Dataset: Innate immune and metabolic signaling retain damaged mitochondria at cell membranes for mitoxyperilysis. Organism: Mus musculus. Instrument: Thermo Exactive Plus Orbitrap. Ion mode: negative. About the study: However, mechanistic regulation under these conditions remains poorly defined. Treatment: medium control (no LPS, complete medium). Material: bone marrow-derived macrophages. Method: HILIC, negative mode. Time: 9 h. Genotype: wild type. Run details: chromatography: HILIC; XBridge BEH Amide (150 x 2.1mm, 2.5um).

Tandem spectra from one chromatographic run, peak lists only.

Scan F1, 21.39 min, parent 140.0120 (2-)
59.0133 (3), 78.9588 (100), 140.0120 (7)

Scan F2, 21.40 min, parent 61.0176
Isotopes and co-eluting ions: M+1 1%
60.9926 (1), 61.0176 (100)

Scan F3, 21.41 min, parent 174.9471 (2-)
59.0133 (2), 78.9588 (100), 156.9366 (3), 156.9444 (5), 174.9472 (7)

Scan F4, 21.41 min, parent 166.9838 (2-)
76.6592 (1), 78.9588 (10), 95.0905 (1), 102.0816 (1), 119.5882 (1), 122.9343 (1), 124.0152 (1), 126.6496 (1), 126.7688 (1), 138.9526 (4), 139.9699 (1), 148.9733 (68), 165.3328 (1), 166.9839 (100), 174.6497 (1), 183.8822 (1), 184.9944 (5), 189.8578 (1)

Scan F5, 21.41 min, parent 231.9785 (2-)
59.0133 (100), 143.9989 (1), 145.0984 (1), 158.1301 (2), 187.9889 (9), 202.1198 (5)

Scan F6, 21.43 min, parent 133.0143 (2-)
71.0135 (41), 72.9927 (9), 89.0243 (8), 115.0037 (100), 133.0144 (49)

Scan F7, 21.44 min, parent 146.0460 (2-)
85.0293 (2), 102.0561 (100), 128.0354 (57), 146.0460 (50)

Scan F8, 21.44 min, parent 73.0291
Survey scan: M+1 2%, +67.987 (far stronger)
56.0324 (1), 65.9261 (1), 73.0291 (100)

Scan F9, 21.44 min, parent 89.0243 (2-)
54.1802 (1), 56.7258 (1), 58.0143 (1), 59.0133 (3), 59.7485 (1), 61.2150 (1), 71.0134 (2), 72.8745 (1), 80.2958 (2), 89.0243 (100), 92.3039 (2), 96.1045 (1), 103.0862 (1)

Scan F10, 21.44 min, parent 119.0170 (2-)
59.0133 (2), 60.9745 (2), 73.0291 (1), 76.9697 (33), 94.9805 (9), 101.0063 (4), 117.0014 (2), 119.0170 (100), 137.0277 (2)

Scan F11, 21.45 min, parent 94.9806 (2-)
76.9697 (100), 94.9806 (64)

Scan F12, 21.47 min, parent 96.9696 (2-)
78.9588 (100), 96.9696 (23)

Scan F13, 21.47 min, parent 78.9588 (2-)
78.9588 (100)

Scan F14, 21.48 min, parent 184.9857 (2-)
57.9751 (3), 78.9587 (71), 87.0086 (2), 96.9696 (100), 140.0542 (3), 141.0921 (4), 166.9760 (2), 166.9839 (5), 184.9858 (8)

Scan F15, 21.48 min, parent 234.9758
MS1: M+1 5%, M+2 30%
59.0133 (100), 78.9587 (1), 131.9727 (8), 175.9628 (7)

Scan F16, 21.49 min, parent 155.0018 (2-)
59.0133 (13), 72.0088 (9), 75.8237 (9), 76.5655 (9), 78.9587 (100), 86.2950 (12), 93.0457 (11), 94.0491 (59), 96.9600 (14), 96.9696 (89), 105.2038 (9), 109.0601 (10), 111.0088 (15), 111.0759 (16), 111.0819 (10), 113.0607 (19), 125.8880 (10), 129.4360 (9), 137.0552 (14), 138.0391 (80), 162.7188 (11), 172.9577 (16)

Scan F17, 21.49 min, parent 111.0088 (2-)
50.5276 (2), 50.6931 (2), 52.5204 (1), 56.4365 (2), 67.0185 (62), 72.9451 (2), 84.3173 (2), 85.0292 (2), 88.1793 (2), 91.6338 (16), 104.4544 (2), 111.0088 (100), 119.7850 (2), 126.3891 (2)

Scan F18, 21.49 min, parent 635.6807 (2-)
89.0243 (16), 96.9697 (39), 101.0244 (56), 113.0247 (15), 119.0351 (59), 125.0245 (71), 161.0457 (32), 179.0564 (30), 180.4095 (9), 241.0120 (100), 259.0228 (48), 301.0331 (42), 403.0651 (68), 421.0762 (88), 474.1201 (12), 545.1738 (18), 713.9749 (10), 787.1962 (46), 892.7759 (11), 949.2477 (47), 950.2537 (11), 1167.6647 (10)

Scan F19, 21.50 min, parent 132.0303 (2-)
71.0135 (13), 72.0087 (2), 77.1904 (1), 77.5070 (1), 81.9742 (1), 88.0403 (100), 90.0050 (1), 91.0175 (1), 102.3738 (1), 114.0197 (7), 115.0037 (35), 129.3957 (1), 130.2064 (1), 132.0303 (55), 139.6766 (1), 148.0831 (1)

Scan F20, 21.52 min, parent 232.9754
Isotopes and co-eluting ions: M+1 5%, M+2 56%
59.0133 (100), 144.9961 (1), 188.9858 (7), 214.9145 (2)

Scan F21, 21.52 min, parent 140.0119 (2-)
59.0133 (2), 78.9588 (100), 140.0120 (9)

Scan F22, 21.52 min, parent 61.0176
60.9925 (1), 61.0176 (100)

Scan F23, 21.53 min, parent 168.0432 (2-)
78.9588 (100), 149.9730 (2), 168.0433 (6)

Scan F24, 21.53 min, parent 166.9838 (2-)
76.9696 (1), 78.9588 (12), 138.9527 (3), 148.9733 (74), 166.9839 (100), 184.9944 (6)

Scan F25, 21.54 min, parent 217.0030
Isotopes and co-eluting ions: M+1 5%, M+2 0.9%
59.0133 (100), 78.9588 (3), 96.9697 (9), 174.9926 (42), 217.0037 (10)

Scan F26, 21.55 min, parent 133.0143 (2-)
71.0135 (41), 72.9928 (9), 89.0243 (7), 115.0037 (100), 133.0144 (45)

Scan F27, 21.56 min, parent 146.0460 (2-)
102.0561 (100), 128.0354 (54), 146.0460 (51)

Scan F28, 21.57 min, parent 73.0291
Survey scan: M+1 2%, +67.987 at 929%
72.9927 (5), 73.0291 (100)

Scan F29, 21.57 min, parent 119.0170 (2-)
59.9667 (1), 60.9746 (2), 73.0292 (1), 76.9697 (37), 94.9806 (10), 95.0176 (1), 101.0064 (4), 117.0015 (2), 119.0171 (100), 137.0277 (2)

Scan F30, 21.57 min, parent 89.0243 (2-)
50.9118 (3), 52.9965 (4), 59.0133 (4), 62.0030 (3), 65.7572 (3), 72.6060 (4), 75.6441 (3), 84.4728 (3), 84.5061 (4), 89.0243 (100)
